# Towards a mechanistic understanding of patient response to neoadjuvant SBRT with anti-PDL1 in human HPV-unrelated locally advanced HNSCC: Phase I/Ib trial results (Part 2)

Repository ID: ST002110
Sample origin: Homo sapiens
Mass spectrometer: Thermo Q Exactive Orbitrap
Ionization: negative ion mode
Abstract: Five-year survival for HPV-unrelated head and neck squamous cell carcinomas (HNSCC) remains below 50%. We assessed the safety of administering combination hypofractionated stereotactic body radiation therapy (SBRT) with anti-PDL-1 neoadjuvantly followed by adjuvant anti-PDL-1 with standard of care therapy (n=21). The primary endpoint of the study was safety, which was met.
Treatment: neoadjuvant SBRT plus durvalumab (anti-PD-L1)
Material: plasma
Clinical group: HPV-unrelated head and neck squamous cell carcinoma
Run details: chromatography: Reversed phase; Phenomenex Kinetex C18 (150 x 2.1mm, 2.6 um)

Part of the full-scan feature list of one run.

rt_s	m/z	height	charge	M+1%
99	208.939	9.9e3	-	-
99	128.003	8.7e3	-	-
99	184.915	7.0e3	-	-
99	172.141	6.8e3	-	-
99	147.019	5.1e3	-	-
100	128.958	8.3e4	-	-
100	253.809	8.2e4	-	-
100	142.899	5.9e4	-	-
100	96.008	5.6e4	-	-
100	88.002	5.1e4	-	-
100	102.018	4.6e4	-	-
100	90.018	3.5e4	-	-
100	73.039	3.5e4	-	-
100	142.974	2.6e4	-	-
100	180.972	1.5e4	-	-
100	100.963	1.3e4	-	-
100	94.970	9.7e3	-	-
100	116.971	7.7e3	-	-
100	105.029	6.7e3	-	-
100	148.039	6.6e3	-	-
100	159.040	5.6e3	-	-
100	165.931	5.5e3	-	-
100	123.038	5.3e3	-	-
100	131.000	5.1e3	-	-
100	162.055	4.9e3	-	-
100	174.969	4.2e3	-	-
100	214.948	9.0e3	-	-
100	171.001	6.9e3	-	-
100	144.040	6.3e3	-	-
100	248.960	5.6e3	-	-
100	377.005	5.5e3	-	-
100	150.001	5.4e3	-	-
101	99.027	1.5e4	-	-
101	125.059	6.3e3	-	-
101	210.925	6.2e3	-	-
101	232.975	4.5e3	-	-
101	157.011	1.6e4	-	-
101	148.918	1.1e4	-	-
101	146.965	1.1e4	-	-
101	171.019	1.0e4	-	-
101	80.024	8.4e3	-	-
101	194.988	7.7e3	-	-
101	106.013	7.5e3	-	-
101	222.884	7.1e3	-	-
101	150.946	6.2e3	-	-
101	171.076	5.3e3	-	-
102	151.025	5.3e3	-	-
102	256.959	1.4e4	-	-
102	178.942	1.2e4	-	-
102	166.923	1.2e4	-	-
102	218.982	6.9e3	-	-
102	147.920	6.7e3	-	-
103	130.086	3.5e4	-	-
103	242.943	2.4e4	-	-
103	175.958	1.6e4	-	-
103	189.974	1.3e4	-	-
103	178.948	1.2e4	-	-
103	134.046	2.2e4	-	-
104	137.023	1.9e5	-	-
104	204.066	1.7e5	-	-
104	432.202	1.6e5	1	34
104	95.024	1.5e5	-	-
104	65.013	1.4e5	-	-
104	116.049	1.3e5	-	-
104	241.119	9.4e4	-	-
104	173.081	7.8e4	-	-
104	164.071	6.8e4	-	-
104	359.098	6.5e4	-	-
104	131.070	5.6e4	-	-
104	183.926	5.5e4	-	-
104	160.934	5.3e4	-	-
104	229.108	5.3e4	-	-
104	145.061	4.0e4	-	-
104	273.134	4.0e4	-	-
104	215.092	3.0e4	-	-
104	218.996	1.7e5	-	-
104	130.065	1.6e5	-	-
104	257.139	1.5e5	-	-
104	117.927	1.5e5	-	-
104	298.807	1.5e5	-	-
104	110.035	1.5e5	-	-
104	213.113	1.4e5	-	-
104	136.050	1.4e5	-	-
104	122.035	1.3e5	-	-
104	225.059	1.2e5	-	-
104	134.035	1.2e5	-	-
104	335.649	1.2e5	-	-
104	148.050	1.1e5	-	-
104	107.024	1.1e5	-	-
104	130.040	1.1e5	-	-
104	255.233	1.0e5	-	-
104	145.051	9.6e4	-	-
104	156.102	9.4e4	-	-
104	225.113	9.3e4	-	-
104	72.008	9.2e4	-	-
104	101.059	9.1e4	-	-
104	145.086	9.0e4	-	-
104	125.034	8.6e4	-	-
104	199.097	8.5e4	-	-
104	189.112	8.4e4	-	-
